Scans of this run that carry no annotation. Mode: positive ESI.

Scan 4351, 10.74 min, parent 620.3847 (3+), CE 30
Peak m/z & Intensity (%) \\
131.070 & 9 \\
133.086 & 100 \\
149.023 & 12 \\
155.099 & 7 \\
175.096 & 6 \\
177.112 & 46 \\
193.050 & 34 \\
199.125 & 12 \\
205.107 & 15 \\
207.638 & 7 \\
221.138 & 25 \\
229.652 & 12 \\
237.076 & 59 \\
243.152 & 14 \\
243.649 & 8 \\
251.665 & 13 \\
265.165 & 8 \\
265.662 & 10 \\
273.678 & 9 \\
287.675 & 6 \\
599.702 & 7 \\
605.378 & 18 \\
605.714 & 13 \\
614.710 & 16 \\
615.047 & 7 \\
620.385 & 34 \\
767.466 & 8 \\
811.494 & 8 \\

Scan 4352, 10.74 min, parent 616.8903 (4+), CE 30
Peak m/z & Intensity (%) \\
175.097 & 10 \\
177.112 & 100 \\
199.125 & 32 \\
207.639 & 13 \\
221.139 & 53 \\
221.641 & 10 \\
229.652 & 26 \\
243.152 & 20 \\
251.665 & 20 \\
265.165 & 18 \\
270.839 & 12 \\
273.678 & 20 \\
283.175 & 12 \\
285.516 & 14 \\
295.691 & 13 \\
300.191 & 11 \\
305.866 & 9 \\
314.866 & 11 \\
317.704 & 9 \\
608.381 & 10 \\
608.630 & 17 \\
608.879 & 12 \\
612.635 & 23 \\
612.885 & 34 \\
613.136 & 22 \\
613.384 & 10 \\
616.893 & 9 \\
758.142 & 11 \\

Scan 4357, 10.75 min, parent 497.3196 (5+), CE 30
Peak m/z & Intensity (%) \\
175.097 & 7 \\
177.112 & 100 \\
178.115 & 8 \\
199.125 & 33 \\
199.628 & 10 \\
207.639 & 13 \\
221.139 & 55 \\
221.641 & 12 \\
229.652 & 19 \\
243.152 & 22 \\
251.665 & 12 \\
256.164 & 8 \\
265.165 & 18 \\
270.840 & 12 \\
273.678 & 10 \\
283.175 & 10 \\
285.517 & 10 \\
295.692 & 10 \\
300.191 & 11 \\
305.867 & 7 \\
309.191 & 10 \\
327.202 & 10 \\
339.719 & 7 \\
344.220 & 8 \\
371.229 & 8 \\
503.312 & 7 \\
547.338 & 9 \\
591.363 & 9 \\

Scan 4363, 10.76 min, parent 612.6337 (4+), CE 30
Peak m/z & Intensity (%) \\
168.107 & 4 \\
175.097 & 5 \\
177.112 & 50 \\
178.116 & 4 \\
193.050 & 31 \\
199.125 & 20 \\
199.627 & 4 \\
207.639 & 6 \\
221.139 & 29 \\
221.640 & 5 \\
229.652 & 8 \\
237.076 & 100 \\
238.079 & 15 \\
243.152 & 12 \\
251.665 & 12 \\
256.165 & 4 \\
265.165 & 10 \\
270.840 & 5 \\
273.678 & 9 \\
281.102 & 9 \\
283.175 & 6 \\
285.516 & 5 \\
291.191 & 4 \\
295.691 & 5 \\
300.192 & 5 \\
305.867 & 4 \\
309.191 & 4 \\
317.704 & 5 \\

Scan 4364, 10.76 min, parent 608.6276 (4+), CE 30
Peak m/z & Intensity (%) \\
175.097 & 11 \\
177.112 & 91 \\
180.102 & 100 \\
193.050 & 10 \\
199.126 & 31 \\
207.639 & 11 \\
221.139 & 58 \\
221.641 & 9 \\
229.652 & 14 \\
237.076 & 14 \\
243.152 & 26 \\
251.665 & 15 \\
256.166 & 7 \\
265.165 & 16 \\
270.840 & 9 \\
273.678 & 11 \\
281.103 & 7 \\
283.176 & 10 \\
285.516 & 11 \\
287.139 & 7 \\
295.692 & 7 \\
300.192 & 8 \\
303.171 & 83 \\
317.150 & 7 \\
325.130 & 7 \\
327.202 & 7 \\
484.245 & 45 \\
605.125 & 7 \\

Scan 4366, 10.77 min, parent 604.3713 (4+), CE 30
Peak m/z & Intensity (%) \\
168.107 & 13 \\
175.097 & 15 \\
177.112 & 100 \\
177.614 & 6 \\
178.116 & 7 \\
180.102 & 4 \\
190.120 & 8 \\
199.125 & 44 \\
199.627 & 7 \\
207.639 & 7 \\
219.123 & 4 \\
221.139 & 65 \\
221.640 & 11 \\
229.652 & 10 \\
239.149 & 4 \\
243.152 & 29 \\
243.653 & 7 \\
251.665 & 8 \\
256.165 & 5 \\
265.165 & 21 \\
270.841 & 5 \\
283.176 & 12 \\
285.515 & 4 \\
309.192 & 8 \\
327.201 & 8 \\
353.218 & 6 \\
371.228 & 6 \\
415.253 & 4 \\

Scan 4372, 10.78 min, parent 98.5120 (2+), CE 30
Peak m/z & Intensity (%) \\
53.039 & 9 \\
54.632 & 6 \\
55.002 & 7 \\
55.055 & 9 \\
57.935 & 13 \\
63.041 & 5 \\
70.065 & 6 \\
72.938 & 12 \\
79.055 & 36 \\
81.070 & 100 \\
87.004 & 19 \\
113.964 & 12 \\
168.992 & 6 \\

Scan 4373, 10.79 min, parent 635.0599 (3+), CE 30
Peak m/z & Intensity (%) \\
131.070 & 9 \\
133.086 & 100 \\
146.094 & 6 \\
149.023 & 9 \\
155.099 & 12 \\
177.112 & 54 \\
193.050 & 28 \\
199.125 & 16 \\
205.107 & 16 \\
207.639 & 8 \\
221.139 & 29 \\
229.652 & 12 \\
237.076 & 31 \\
243.152 & 10 \\
243.650 & 11 \\
251.665 & 12 \\
265.165 & 9 \\
265.663 & 11 \\
273.678 & 10 \\
283.175 & 7 \\
620.054 & 21 \\
620.387 & 13 \\
620.721 & 7 \\
629.385 & 16 \\
629.719 & 12 \\
630.055 & 7 \\
635.061 & 46 \\
833.510 & 7 \\

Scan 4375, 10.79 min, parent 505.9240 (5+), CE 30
Peak m/z & Intensity (%) \\
175.097 & 8 \\
177.112 & 100 \\
178.115 & 6 \\
199.125 & 39 \\
199.627 & 8 \\
207.639 & 8 \\
221.139 & 57 \\
221.641 & 8 \\
229.652 & 15 \\
243.152 & 21 \\
251.665 & 14 \\
265.165 & 16 \\
270.840 & 10 \\
273.678 & 10 \\
283.175 & 9 \\
285.516 & 11 \\
295.692 & 7 \\
300.190 & 7 \\
309.192 & 7 \\
314.867 & 8 \\
317.704 & 10 \\
327.202 & 7 \\
339.717 & 8 \\
353.219 & 7 \\
499.114 & 8 \\
499.315 & 8 \\
499.514 & 8 \\
591.364 & 9 \\

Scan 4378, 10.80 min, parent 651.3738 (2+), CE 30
Peak m/z & Intensity (%) \\
102.068 & 3 \\
110.036 & 20 \\
110.538 & 2 \\
117.091 & 3 \\
131.070 & 3 \\
133.086 & 33 \\
149.023 & 20 \\
177.112 & 11 \\
193.050 & 62 \\
194.053 & 6 \\
207.639 & 2 \\
221.139 & 5 \\
229.652 & 3 \\
237.076 & 100 \\
238.079 & 9 \\
251.665 & 3 \\
273.678 & 2 \\
281.102 & 8 \\
325.128 & 5 \\
369.154 & 5 \\
413.181 & 3 \\
633.856 & 4 \\
634.356 & 2 \\
642.861 & 10 \\
643.363 & 5 \\
651.375 & 16 \\
1048.647 & 8 \\
1049.652 & 2 \\

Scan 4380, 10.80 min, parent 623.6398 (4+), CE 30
Peak m/z & Intensity (%) \\
175.097 & 10 \\
177.112 & 100 \\
178.115 & 6 \\
199.125 & 40 \\
199.627 & 11 \\
205.107 & 10 \\
207.639 & 10 \\
219.123 & 6 \\
221.139 & 64 \\
221.640 & 10 \\
229.652 & 22 \\
243.152 & 26 \\
243.652 & 8 \\
251.665 & 21 \\
256.165 & 11 \\
265.165 & 19 \\
270.840 & 12 \\
273.678 & 14 \\
283.175 & 12 \\
285.515 & 9 \\
285.850 & 6 \\
295.691 & 9 \\
300.191 & 12 \\
309.191 & 8 \\
314.867 & 7 \\
327.202 & 8 \\
353.217 & 8 \\
767.465 & 7 \\

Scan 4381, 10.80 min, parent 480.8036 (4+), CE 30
Peak m/z & Intensity (%) \\
133.086 & 100 \\
134.089 & 4 \\
146.094 & 16 \\
155.099 & 14 \\
161.081 & 4 \\
168.107 & 6 \\
175.097 & 5 \\
177.112 & 61 \\
184.073 & 9 \\
190.120 & 5 \\
199.125 & 21 \\
205.107 & 10 \\
207.639 & 5 \\
221.139 & 26 \\
229.652 & 6 \\
243.152 & 12 \\
243.650 & 8 \\
251.664 & 7 \\
265.165 & 7 \\
265.663 & 7 \\
283.175 & 8 \\
287.675 & 6 \\
327.200 & 6 \\
459.283 & 4 \\
476.549 & 6 \\
547.339 & 5 \\
635.057 & 6 \\
635.390 & 6 \\

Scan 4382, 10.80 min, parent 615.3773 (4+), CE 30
Peak m/z & Intensity (%) \\
175.097 & 9 \\
177.112 & 100 \\
177.614 & 6 \\
178.115 & 7 \\
190.120 & 7 \\
193.050 & 17 \\
194.053 & 5 \\
199.125 & 45 \\
207.639 & 6 \\
221.139 & 66 \\
221.641 & 13 \\
229.652 & 12 \\
237.076 & 55 \\
238.079 & 18 \\
243.152 & 28 \\
243.653 & 8 \\
251.664 & 12 \\
256.165 & 6 \\
265.165 & 22 \\
270.839 & 6 \\
281.103 & 7 \\
283.175 & 10 \\
285.516 & 6 \\
327.200 & 8 \\
353.217 & 7 \\
371.229 & 6 \\
606.324 & 6 \\
975.580 & 7 \\

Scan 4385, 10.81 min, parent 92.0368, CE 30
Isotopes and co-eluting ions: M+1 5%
Peak m/z & Intensity (%) \\
52.019 & 100 \\
59.931 & 31 \\
89.002 & 64 \\

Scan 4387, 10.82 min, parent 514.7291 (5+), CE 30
Peak m/z & Intensity (%) \\
177.112 & 100 \\
178.116 & 7 \\
199.125 & 38 \\
199.627 & 9 \\
207.639 & 10 \\
221.139 & 53 \\
221.640 & 11 \\
229.652 & 13 \\
243.152 & 23 \\
251.665 & 15 \\
256.165 & 7 \\
265.164 & 16 \\
270.840 & 11 \\
273.677 & 12 \\
283.175 & 11 \\
285.516 & 11 \\
295.691 & 15 \\
300.191 & 7 \\
309.192 & 7 \\
317.706 & 6 \\
327.201 & 7 \\
353.217 & 8 \\
507.922 & 7 \\
508.120 & 11 \\
508.321 & 11 \\
547.330 & 7 \\
591.368 & 8 \\
635.389 & 8 \\

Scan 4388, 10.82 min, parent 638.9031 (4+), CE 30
Peak m/z & Intensity (%) \\
177.112 & 100 \\
199.125 & 30 \\
207.638 & 12 \\
221.138 & 55 \\
221.640 & 8 \\
229.652 & 19 \\
243.151 & 21 \\
251.665 & 19 \\
265.165 & 14 \\
270.840 & 9 \\
273.677 & 13 \\
283.175 & 13 \\
285.515 & 12 \\
295.692 & 13 \\
300.191 & 12 \\
309.191 & 8 \\
314.866 & 10 \\
317.704 & 8 \\
327.202 & 8 \\
353.218 & 8 \\
630.392 & 12 \\
630.641 & 17 \\
634.647 & 23 \\
634.898 & 48 \\
635.148 & 29 \\
635.397 & 14 \\
638.909 & 12 \\
772.816 & 8 \\

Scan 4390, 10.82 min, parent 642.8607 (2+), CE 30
Peak m/z & Intensity (%) \\
89.060 & 52 \\
102.067 & 5 \\
103.039 & 2 \\
110.036 & 20 \\
110.538 & 2 \\
117.091 & 3 \\
124.081 & 2 \\
131.070 & 4 \\
133.086 & 42 \\
146.094 & 2 \\
149.023 & 13 \\
175.097 & 2 \\
177.112 & 17 \\
193.050 & 34 \\
194.053 & 2 \\
199.125 & 4 \\
207.639 & 2 \\
221.139 & 8 \\
229.652 & 3 \\
237.076 & 100 \\
238.079 & 7 \\
243.152 & 2 \\
265.165 & 2 \\
281.102 & 10 \\
325.128 & 4 \\
369.154 & 4 \\
1048.647 & 6 \\
1049.652 & 2 \\

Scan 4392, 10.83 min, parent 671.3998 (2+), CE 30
Peak m/z & Intensity (%) \\
97.425 & 11 \\
102.068 & 5 \\
103.039 & 3 \\
117.055 & 9 \\
117.091 & 7 \\
118.222 & 2 \\
126.587 & 2 \\
131.070 & 3 \\
133.086 & 30 \\
161.081 & 4 \\
177.112 & 8 \\
193.049 & 3 \\
198.736 & 2 \\
199.627 & 2 \\
205.108 & 11 \\
221.139 & 3 \\
228.644 & 2 \\
229.652 & 2 \\
243.649 & 5 \\
249.131 & 3 \\
265.663 & 3 \\
287.676 & 4 \\
339.720 & 2 \\
648.895 & 3 \\
649.388 & 4 \\
653.553 & 2 \\
671.402 & 100 \\

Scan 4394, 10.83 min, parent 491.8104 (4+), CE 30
Peak m/z & Intensity (%) \\
146.094 & 19 \\
155.099 & 21 \\
168.107 & 10 \\
175.097 & 10 \\
177.112 & 100 \\
178.116 & 8 \\
199.125 & 37 \\
205.107 & 20 \\
207.639 & 8 \\
221.138 & 46 \\
221.640 & 8 \\
229.652 & 14 \\
243.151 & 23 \\
243.650 & 18 \\
251.665 & 13 \\
265.164 & 12 \\
265.662 & 15 \\
273.678 & 12 \\
283.175 & 12 \\
287.675 & 12 \\
309.192 & 7 \\
309.689 & 7 \\
327.201 & 8 \\
547.344 & 8 \\
591.361 & 8 \\
635.391 & 9 \\
650.073 & 7 \\
679.415 & 8 \\

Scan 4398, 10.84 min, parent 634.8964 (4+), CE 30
Peak m/z & Intensity (%) \\
175.097 & 12 \\
177.112 & 93 \\
178.115 & 8 \\
193.050 & 39 \\
199.125 & 31 \\
199.626 & 8 \\
207.639 & 13 \\
221.139 & 50 \\
221.640 & 9 \\
229.652 & 18 \\
237.076 & 100 \\
238.079 & 14 \\
243.152 & 23 \\
243.651 & 8 \\
251.665 & 15 \\
265.164 & 14 \\
273.678 & 16 \\
281.102 & 27 \\
283.174 & 11 \\
285.516 & 9 \\
295.691 & 9 \\
309.192 & 7 \\
353.218 & 10 \\
397.243 & 7 \\
629.386 & 10 \\
629.719 & 7 \\
767.472 & 8 \\
811.490 & 7 \\

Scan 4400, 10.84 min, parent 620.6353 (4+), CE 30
Peak m/z & Intensity (%) \\
175.097 & 16 \\
177.112 & 100 \\
191.092 & 8 \\
193.050 & 18 \\
199.126 & 26 \\
207.639 & 9 \\
221.138 & 50 \\
229.652 & 20 \\
235.117 & 10 \\
236.641 & 11 \\
237.076 & 29 \\
243.152 & 25 \\
251.665 & 20 \\
258.655 & 8 \\
265.165 & 13 \\
273.679 & 13 \\
280.667 & 9 \\
281.102 & 12 \\
283.175 & 9 \\
285.516 & 8 \\
325.129 & 23 \\
612.125 & 13 \\
616.131 & 21 \\
616.380 & 40 \\
616.632 & 21 \\
620.637 & 22 \\
748.127 & 9 \\
762.809 & 8 \\

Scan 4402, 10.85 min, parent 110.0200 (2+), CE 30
Peak m/z & Intensity (%) \\
55.561 & 10 \\
67.810 & 100 \\
69.140 & 9 \\
70.926 & 9 \\
84.833 & 10 \\
91.093 & 10 \\
95.181 & 10 \\
95.972 & 12 \\
97.422 & 17 \\
97.428 & 27 \\
163.063 & 11 \\
176.673 & 10 \\
193.699 & 11 \\

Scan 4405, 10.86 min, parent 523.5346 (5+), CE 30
Peak m/z & Intensity (%) \\
199.125 & 69 \\
207.639 & 18 \\
221.139 & 100 \\
221.640 & 15 \\
229.652 & 31 \\
243.152 & 37 \\
251.665 & 24 \\
256.165 & 14 \\
265.165 & 28 \\
270.841 & 15 \\
273.678 & 24 \\
283.175 & 19 \\
285.516 & 14 \\
295.691 & 19 \\
300.192 & 17 \\
305.867 & 16 \\
309.191 & 15 \\
317.705 & 19 \\
327.201 & 14 \\
353.218 & 14 \\
371.228 & 13 \\
516.726 & 27 \\
516.925 & 38 \\
517.124 & 25 \\
517.328 & 14 \\
520.332 & 20 \\
591.364 & 14 \\
635.391 & 13 \\

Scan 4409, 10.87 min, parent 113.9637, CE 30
Peak m/z & Intensity (%) \\
53.950 & 20 \\
71.868 & 21 \\
75.511 & 19 \\
83.373 & 19 \\
91.846 & 20 \\
94.324 & 21 \\
97.423 & 100 \\

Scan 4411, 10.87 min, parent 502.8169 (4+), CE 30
Peak m/z & Intensity (%) \\
146.094 & 14 \\
155.099 & 21 \\
162.113 & 20 \\
177.112 & 100 \\
199.125 & 36 \\
205.108 & 19 \\
207.639 & 10 \\
221.139 & 52 \\
221.638 & 18 \\
229.652 & 17 \\
243.152 & 29 \\
243.650 & 19 \\
251.665 & 15 \\
265.165 & 12 \\
265.663 & 19 \\
270.839 & 10 \\
273.678 & 10 \\
283.174 & 12 \\
287.676 & 12 \\
309.690 & 10 \\
498.816 & 10 \\
591.365 & 13 \\
613.379 & 9 \\
635.390 & 17 \\
657.408 & 10 \\
664.412 & 11 \\
664.750 & 13 \\
679.414 & 15 \\

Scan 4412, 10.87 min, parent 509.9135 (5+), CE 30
Peak m/z & Intensity (%) \\
175.097 & 10 \\
177.112 & 100 \\
177.614 & 9 \\
178.116 & 10 \\
190.120 & 8 \\
199.125 & 41 \\
199.627 & 5 \\
207.638 & 4 \\
219.123 & 4 \\
221.139 & 53 \\
221.641 & 9 \\
229.652 & 7 \\
243.152 & 22 \\
243.653 & 6 \\
251.665 & 6 \\
265.164 & 16 \\
265.666 & 4 \\
270.840 & 5 \\
283.175 & 12 \\
309.191 & 5 \\
327.201 & 9 \\
353.218 & 6 \\
371.229 & 8 \\
415.255 & 5 \\
459.281 & 5 \\
503.307 & 5 \\
547.333 & 4 \\
591.357 & 5 \\

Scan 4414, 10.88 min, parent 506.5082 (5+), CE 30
Peak m/z & Intensity (%) \\
175.097 & 6 \\
177.112 & 82 \\
177.614 & 6 \\
178.115 & 6 \\
190.120 & 5 \\
199.125 & 37 \\
199.627 & 6 \\
207.065 & 100 \\
208.069 & 11 \\
219.123 & 4 \\
221.139 & 38 \\
221.640 & 4 \\
222.142 & 3 \\
239.149 & 3 \\
243.152 & 15 \\
251.664 & 3 \\
265.165 & 8 \\
283.175 & 9 \\
309.190 & 4 \\
327.202 & 7 \\
353.218 & 4 \\
371.228 & 5 \\
415.254 & 4 \\
459.282 & 3 \\
489.233 & 19 \\
490.239 & 5 \\
547.331 & 3 \\
635.389 & 3 \\

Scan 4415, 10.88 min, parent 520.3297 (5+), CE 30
Peak m/z & Intensity (%) \\
190.120 & 19 \\
199.125 & 63 \\
199.628 & 19 \\
207.639 & 14 \\
221.139 & 100 \\
221.641 & 21 \\
229.652 & 27 \\
237.076 & 10 \\
243.152 & 42 \\
243.654 & 13 \\
251.665 & 32 \\
256.164 & 12 \\
265.164 & 27 \\
270.841 & 22 \\
271.175 & 11 \\
273.678 & 20 \\
283.175 & 16 \\
285.516 & 16 \\
295.692 & 11 \\
309.191 & 12 \\
317.705 & 17 \\
327.202 & 12 \\
329.542 & 9 \\
353.216 & 12 \\
371.228 & 10 \\
415.255 & 10 \\
503.304 & 9 \\
635.390 & 10 \\

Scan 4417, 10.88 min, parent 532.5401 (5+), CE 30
Peak m/z & Intensity (%) \\
199.125 & 75 \\
199.627 & 13 \\
207.639 & 19 \\
221.139 & 100 \\
221.640 & 15 \\
229.652 & 31 \\
243.152 & 41 \\
251.665 & 33 \\
265.165 & 30 \\
270.841 & 15 \\
273.678 & 17 \\
283.176 & 20 \\
285.516 & 20 \\
295.691 & 19 \\
300.192 & 19 \\
305.866 & 16 \\
309.191 & 15 \\
317.705 & 17 \\
327.202 & 13 \\
328.711 & 13 \\
353.217 & 15 \\
525.530 & 27 \\
525.731 & 38 \\
525.931 & 29 \\
526.131 & 14 \\
529.134 & 17 \\
635.391 & 14 \\
649.406 & 15 \\

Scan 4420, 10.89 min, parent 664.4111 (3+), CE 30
Peak m/z & Intensity (%) \\
149.023 & 14 \\
155.099 & 8 \\
175.097 & 8 \\
177.112 & 50 \\
193.050 & 35 \\
199.125 & 13 \\
205.107 & 13 \\
207.639 & 8 \\
221.139 & 27 \\
229.652 & 13 \\
237.076 & 100 \\
238.079 & 7 \\
243.152 & 11 \\
243.650 & 8 \\
251.665 & 13 \\
265.662 & 7 \\
273.678 & 10 \\
281.102 & 18 \\
295.691 & 7 \\
369.154 & 7 \\
649.405 & 12 \\
649.741 & 7 \\
658.737 & 18 \\
659.071 & 12 \\
659.404 & 7 \\
664.412 & 60 \\
811.499 & 7 \\
1092.673 & 11 \\

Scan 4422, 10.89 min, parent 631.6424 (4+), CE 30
Peak m/z & Intensity (%) \\
175.097 & 19 \\
177.112 & 100 \\
178.116 & 8 \\
190.120 & 8 \\
199.125 & 31 \\
219.122 & 11 \\
221.139 & 49 \\
229.652 & 16 \\
235.118 & 8 \\
236.642 & 8 \\
243.151 & 18 \\
251.665 & 18 \\
265.165 & 12 \\
283.175 & 13 \\
302.680 & 12 \\
309.194 & 8 \\
314.867 & 10 \\
327.203 & 8 \\
623.127 & 17 \\
627.136 & 21 \\
627.389 & 33 \\
627.636 & 34 \\
627.888 & 9 \\
631.644 & 44 \\
748.122 & 8 \\
762.801 & 8 \\
792.149 & 8 \\
826.497 & 9 \\

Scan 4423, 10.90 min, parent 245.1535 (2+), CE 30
Peak m/z & Intensity (%) \\
55.055 & 11 \\
57.071 & 41 \\
58.996 & 16 \\
60.081 & 22 \\
69.070 & 18 \\
71.086 & 16 \\
81.070 & 12 \\
85.029 & 100 \\
86.990 & 23 \\
87.026 & 13 \\
88.039 & 38 \\
95.085 & 10 \\
105.001 & 14 \\
109.101 & 10 \\
127.021 & 7 \\
142.596 & 7 \\
144.102 & 8 \\
144.567 & 20 \\
162.113 & 31 \\
199.152 & 15 \\
258.170 & 8 \\
270.170 & 8 \\
284.186 & 11 \\
298.201 & 19 \\
312.217 & 28 \\
313.220 & 7 \\
368.279 & 18 \\
402.268 & 11 \\

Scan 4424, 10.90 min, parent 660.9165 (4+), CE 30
Peak m/z & Intensity (%) \\
199.125 & 57 \\
207.639 & 22 \\
221.139 & 89 \\
229.652 & 36 \\
243.152 & 45 \\
251.665 & 35 \\
265.165 & 23 \\
270.840 & 16 \\
273.678 & 29 \\
283.175 & 18 \\
285.516 & 20 \\
295.691 & 19 \\
300.191 & 16 \\
305.867 & 16 \\
309.191 & 15 \\
314.867 & 14 \\
320.542 & 16 \\
652.407 & 20 \\
652.655 & 37 \\
652.909 & 17 \\
656.662 & 60 \\
656.912 & 100 \\
657.161 & 62 \\
657.412 & 34 \\
660.919 & 39 \\
772.818 & 14 \\
802.172 & 16 \\
816.844 & 16 \\

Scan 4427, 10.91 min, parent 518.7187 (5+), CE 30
Peak m/z & Intensity (%) \\
178.115 & 10 \\
190.120 & 15 \\
193.049 & 9 \\
199.125 & 71 \\
199.627 & 17 \\
207.639 & 8 \\
221.139 & 100 \\
221.641 & 19 \\
229.652 & 13 \\
237.076 & 9 \\
239.149 & 7 \\
243.152 & 39 \\
243.653 & 15 \\
251.664 & 11 \\
265.165 & 30 \\
273.678 & 8 \\
279.840 & 8 \\
283.176 & 23 \\
299.062 & 13 \\
309.191 & 13 \\
327.200 & 13 \\
353.217 & 9 \\
371.228 & 10 \\
415.255 & 10 \\
459.283 & 6 \\
547.334 & 7 \\
591.358 & 7 \\
635.386 & 6 \\

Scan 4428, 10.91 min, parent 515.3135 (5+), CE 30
Peak m/z & Intensity (%) \\
177.112 & 100 \\
177.614 & 5 \\
178.115 & 9 \\
190.120 & 13 \\
197.626 & 3 \\
199.125 & 42 \\
199.628 & 8 \\
212.133 & 3 \\
221.139 & 51 \\
221.640 & 7 \\
222.141 & 3 \\
239.149 & 4 \\
243.152 & 17 \\
243.654 & 5 \\
250.490 & 4 \\
265.164 & 13 \\
283.176 & 13 \\
309.191 & 6 \\
327.202 & 9 \\
353.217 & 4 \\
371.228 & 6 \\
415.255 & 5 \\
459.282 & 5 \\
503.308 & 4 \\
515.306 & 4 \\
547.334 & 4 \\
591.361 & 3 \\
635.388 & 4 \\

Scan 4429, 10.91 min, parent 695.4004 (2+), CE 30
Peak m/z & Intensity (%) \\
102.067 & 3 \\
110.036 & 19 \\
117.091 & 3 \\
131.070 & 3 \\
133.086 & 39 \\
149.023 & 21 \\
177.112 & 14 \\
193.050 & 74 \\
194.053 & 6 \\
221.138 & 5 \\
229.652 & 4 \\
237.076 & 100 \\
238.079 & 9 \\
251.665 & 4 \\
263.091 & 2 \\
273.678 & 3 \\
281.102 & 10 \\
325.128 & 6 \\
369.155 & 5 \\
369.698 & 2 \\
413.181 & 3 \\
677.882 & 5 \\
678.382 & 3 \\
686.887 & 12 \\
687.390 & 7 \\
695.401 & 31 \\
1136.700 & 7 \\
1137.706 & 2 \\

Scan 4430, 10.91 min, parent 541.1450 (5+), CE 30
Peak m/z & Intensity (%) \\
199.125 & 61 \\
207.639 & 15 \\
221.139 & 100 \\
221.640 & 18 \\
229.652 & 22 \\
243.152 & 36 \\
251.665 & 26 \\
265.164 & 27 \\
270.841 & 12 \\
273.678 & 20 \\
283.175 & 18 \\
285.516 & 19 \\
295.691 & 14 \\
300.191 & 15 \\
305.867 & 13 \\
309.190 & 12 \\
314.868 & 14 \\
317.705 & 18 \\
320.542 & 18 \\
327.200 & 15 \\
353.217 & 11 \\
397.243 & 11 \\
534.333 & 15 \\
534.535 & 24 \\
534.735 & 22 \\
534.935 & 13 \\
537.941 & 12 \\
635.390 & 12 \\

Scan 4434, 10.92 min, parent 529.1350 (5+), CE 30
Peak m/z & Intensity (%) \\
190.120 & 10 \\
199.126 & 69 \\
199.628 & 10 \\
207.639 & 15 \\
221.139 & 100 \\
221.640 & 22 \\
229.652 & 30 \\
243.152 & 59 \\
243.653 & 13 \\
251.665 & 38 \\
265.166 & 39 \\
270.840 & 19 \\
271.175 & 10 \\
273.678 & 25 \\
283.176 & 15 \\
285.516 & 18 \\
295.692 & 20 \\
300.191 & 14 \\
309.191 & 12 \\
314.867 & 11 \\
317.704 & 22 \\
320.545 & 13 \\
327.203 & 18 \\
329.542 & 11 \\
339.720 & 9 \\
353.217 & 14 \\
371.228 & 16 \\
696.436 & 11 \\

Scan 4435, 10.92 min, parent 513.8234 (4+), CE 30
Peak m/z & Intensity (%) \\
146.094 & 14 \\
155.099 & 20 \\
164.104 & 7 \\
175.096 & 9 \\
177.112 & 100 \\
199.125 & 32 \\
205.107 & 19 \\
207.639 & 8 \\
221.139 & 46 \\
221.639 & 11 \\
229.652 & 15 \\
243.152 & 15 \\
243.650 & 18 \\
251.665 & 15 \\
265.164 & 10 \\
265.663 & 19 \\
266.165 & 7 \\
273.678 & 8 \\
283.176 & 9 \\
287.676 & 13 \\
327.202 & 8 \\
509.568 & 10 \\
509.815 & 7 \\
591.364 & 7 \\
635.393 & 13 \\
657.406 & 7 \\
679.417 & 22 \\
723.439 & 7 \\

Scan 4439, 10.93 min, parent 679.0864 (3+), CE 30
Peak m/z & Intensity (%) \\
146.094 & 6 \\
149.024 & 13 \\
155.099 & 10 \\
177.112 & 59 \\
193.050 & 43 \\
194.052 & 6 \\
199.126 & 15 \\
205.107 & 15 \\
207.639 & 7 \\
221.139 & 32 \\
221.639 & 8 \\
229.652 & 10 \\
237.076 & 100 \\
238.079 & 23 \\
243.152 & 13 \\
243.651 & 9 \\
251.665 & 10 \\
265.165 & 9 \\
265.662 & 7 \\
273.678 & 8 \\
281.102 & 9 \\
283.175 & 8 \\
664.080 & 8 \\
664.413 & 12 \\
673.413 & 13 \\
673.747 & 19 \\
674.079 & 7 \\
679.087 & 41 \\

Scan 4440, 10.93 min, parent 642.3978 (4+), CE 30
Peak m/z & Intensity (%) \\
177.112 & 100 \\
193.050 & 33 \\
199.125 & 32 \\
207.639 & 8 \\
219.123 & 9 \\
221.139 & 49 \\
221.640 & 11 \\
229.651 & 15 \\
235.117 & 8 \\
236.641 & 8 \\
237.076 & 49 \\
238.079 & 9 \\
243.152 & 20 \\
243.653 & 8 \\
251.665 & 12 \\
265.164 & 17 \\
273.677 & 8 \\
280.667 & 9 \\
281.102 & 24 \\
283.175 & 13 \\
325.128 & 15 \\
353.219 & 8 \\
369.155 & 20 \\
567.820 & 9 \\
638.143 & 18 \\
638.395 & 24 \\
638.642 & 12 \\
642.394 & 9 \\

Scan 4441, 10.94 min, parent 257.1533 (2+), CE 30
Peak m/z & Intensity (%) \\
55.055 & 18 \\
60.081 & 27 \\
67.055 & 21 \\
69.070 & 26 \\
79.054 & 8 \\
81.070 & 29 \\
83.086 & 8 \\
85.029 & 100 \\
88.039 & 35 \\
93.070 & 9 \\
95.085 & 27 \\
97.101 & 8 \\
105.070 & 12 \\
107.049 & 15 \\
109.101 & 14 \\
119.085 & 9 \\
121.065 & 7 \\
133.065 & 10 \\
144.102 & 13 \\
147.589 & 29 \\
154.596 & 28 \\
161.604 & 18 \\
162.113 & 55 \\
168.612 & 23 \\
175.620 & 8 \\
282.170 & 8 \\
296.186 & 9 \\
426.267 & 9 \\

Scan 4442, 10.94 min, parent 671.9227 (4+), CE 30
Peak m/z & Intensity (%) \\
193.050 & 34 \\
199.125 & 43 \\
207.639 & 16 \\
221.139 & 72 \\
221.640 & 14 \\
229.652 & 31 \\
237.076 & 53 \\
243.152 & 24 \\
251.665 & 29 \\
265.165 & 23 \\
273.678 & 26 \\
283.174 & 16 \\
295.692 & 16 \\
305.866 & 14 \\
317.705 & 13 \\
325.129 & 18 \\
663.412 & 20 \\
663.660 & 28 \\
663.914 & 14 \\
664.876 & 14 \\
667.667 & 41 \\
667.918 & 100 \\
668.168 & 65 \\
668.417 & 20 \\
671.926 & 36 \\
802.169 & 13 \\
816.846 & 17 \\
841.524 & 14 \\

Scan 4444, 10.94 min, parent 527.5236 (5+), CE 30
Peak m/z & Intensity (%) \\
190.120 & 19 \\
197.626 & 10 \\
199.125 & 79 \\
199.627 & 15 \\
219.123 & 8 \\
221.139 & 100 \\
221.641 & 15 \\
229.652 & 11 \\
243.152 & 44 \\
243.653 & 13 \\
251.664 & 18 \\
256.165 & 8 \\
265.164 & 31 \\
265.666 & 9 \\
270.839 & 10 \\
283.175 & 21 \\
285.849 & 8 \\
287.176 & 7 \\
309.192 & 9 \\
327.202 & 13 \\
353.217 & 11 \\
371.228 & 13 \\
397.244 & 8 \\
415.256 & 13 \\
459.279 & 11 \\
547.333 & 7 \\
591.359 & 7 \\
679.414 & 7 \\

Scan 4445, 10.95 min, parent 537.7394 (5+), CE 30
Peak m/z & Intensity (%) \\
199.125 & 57 \\
207.639 & 16 \\
221.139 & 100 \\
229.652 & 31 \\
230.153 & 11 \\
243.152 & 39 \\
243.653 & 11 \\
251.664 & 24 \\
256.164 & 13 \\
265.164 & 32 \\
271.174 & 13 \\
273.678 & 17 \\
283.175 & 13 \\
285.515 & 16 \\
305.867 & 13 \\
309.191 & 11 \\
319.242 & 14 \\
337.253 & 47 \\
338.256 & 10 \\
353.217 & 10 \\
483.322 & 42 \\
484.325 & 26 \\
501.331 & 34 \\
502.334 & 12 \\
519.342 & 34 \\
520.344 & 17 \\
591.365 & 12 \\
635.389 & 12 \\

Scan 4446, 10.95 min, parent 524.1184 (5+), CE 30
Peak m/z & Intensity (%) \\
199.125 & 80 \\
199.627 & 12 \\
205.107 & 15 \\
219.123 & 9 \\
221.139 & 100 \\
221.639 & 16 \\
229.652 & 12 \\
243.152 & 36 \\
243.651 & 17 \\
251.664 & 16 \\
265.164 & 25 \\
265.662 & 16 \\
283.175 & 18 \\
287.676 & 15 \\
309.192 & 12 \\
327.202 & 14 \\
371.229 & 10 \\
415.255 & 13 \\
509.570 & 10 \\
520.572 & 22 \\
520.823 & 19 \\
521.074 & 11 \\
591.361 & 12 \\
635.065 & 10 \\
635.390 & 18 \\
679.416 & 18 \\
694.098 & 10 \\
723.443 & 11 \\

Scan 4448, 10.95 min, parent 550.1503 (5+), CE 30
Peak m/z & Intensity (%) \\
190.120 & 12 \\
199.125 & 67 \\
199.627 & 14 \\
221.138 & 100 \\
221.640 & 18 \\
229.652 & 25 \\
243.152 & 37 \\
251.664 & 24 \\
265.164 & 23 \\
273.678 & 20 \\
283.175 & 15 \\
285.516 & 15 \\
291.192 & 12 \\
295.691 & 16 \\
300.191 & 21 \\
309.190 & 14 \\
317.704 & 18 \\
327.201 & 13 \\
353.218 & 12 \\
361.730 & 12 \\
543.140 & 25 \\
543.340 & 32 \\
543.540 & 27 \\
543.740 & 13 \\
546.747 & 16 \\
547.337 & 13 \\
635.392 & 13 \\
679.419 & 15 \\

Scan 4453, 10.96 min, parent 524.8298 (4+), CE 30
Peak m/z & Intensity (%) \\
146.094 & 17 \\
155.099 & 22 \\
168.107 & 8 \\
175.096 & 11 \\
177.112 & 100 \\
199.125 & 32 \\
205.107 & 21 \\
207.639 & 10 \\
221.139 & 57 \\
221.639 & 13 \\
229.652 & 14 \\
243.151 & 21 \\
243.650 & 18 \\
251.665 & 14 \\
265.164 & 13 \\
265.662 & 20 \\
283.175 & 12 \\
287.676 & 10 \\
309.191 & 9 \\
309.689 & 9 \\
520.574 & 13 \\
520.825 & 15 \\
521.074 & 8 \\
591.361 & 9 \\
635.390 & 16 \\
679.414 & 11 \\
694.098 & 9 \\
723.439 & 9 \\

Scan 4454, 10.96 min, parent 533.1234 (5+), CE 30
Peak m/z & Intensity (%) \\
190.120 & 19 \\
193.050 & 7 \\
197.626 & 8 \\
199.125 & 82 \\
199.627 & 17 \\
212.133 & 7 \\
219.123 & 7 \\
221.138 & 100 \\
221.641 & 17 \\
222.142 & 6 \\
229.652 & 5 \\
237.076 & 10 \\
239.148 & 10 \\
243.151 & 37 \\
243.652 & 9 \\
251.665 & 5 \\
265.165 & 22 \\
283.175 & 24 \\
309.191 & 10 \\
327.201 & 19 \\
353.217 & 6 \\
371.228 & 14 \\
415.254 & 12 \\
459.279 & 9 \\
503.307 & 5 \\
547.332 & 6 \\
591.351 & 9 \\
635.387 & 7 \\

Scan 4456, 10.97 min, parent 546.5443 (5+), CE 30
Peak m/z & Intensity (%) \\
190.120 & 12 \\
199.126 & 69 \\
199.628 & 11 \\
207.638 & 18 \\
221.139 & 100 \\
221.641 & 22 \\
229.652 & 28 \\
243.152 & 44 \\
243.653 & 9 \\
251.665 & 29 \\
265.164 & 29 \\
270.840 & 15 \\
271.174 & 11 \\
273.678 & 31 \\
283.174 & 21 \\
285.516 & 18 \\
285.849 & 11 \\
295.692 & 19 \\
300.192 & 17 \\
309.192 & 14 \\
314.867 & 10 \\
317.704 & 12 \\
320.543 & 9 \\
327.203 & 13 \\
339.718 & 12 \\
353.218 & 11 \\
635.395 & 14 \\
679.420 & 10 \\

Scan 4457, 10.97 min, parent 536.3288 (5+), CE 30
Peak m/z & Intensity (%) \\
190.120 & 19 \\
199.125 & 67 \\
199.627 & 14 \\
205.107 & 10 \\
207.639 & 11 \\
221.139 & 100 \\
221.641 & 24 \\
229.652 & 17 \\
243.152 & 44 \\
243.653 & 16 \\
251.664 & 10 \\
265.165 & 36 \\
283.175 & 26 \\
309.192 & 10 \\
319.242 & 21 \\
327.201 & 11 \\
337.253 & 72 \\
353.217 & 10 \\
371.228 & 11 \\
385.311 & 12 \\
415.255 & 10 \\
483.323 & 83 \\
501.333 & 49 \\
503.308 & 9 \\
519.343 & 52 \\
531.832 & 10 \\
635.388 & 9 \\
679.413 & 9 \\

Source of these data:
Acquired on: Thermo Scientific Q Exactive Plus
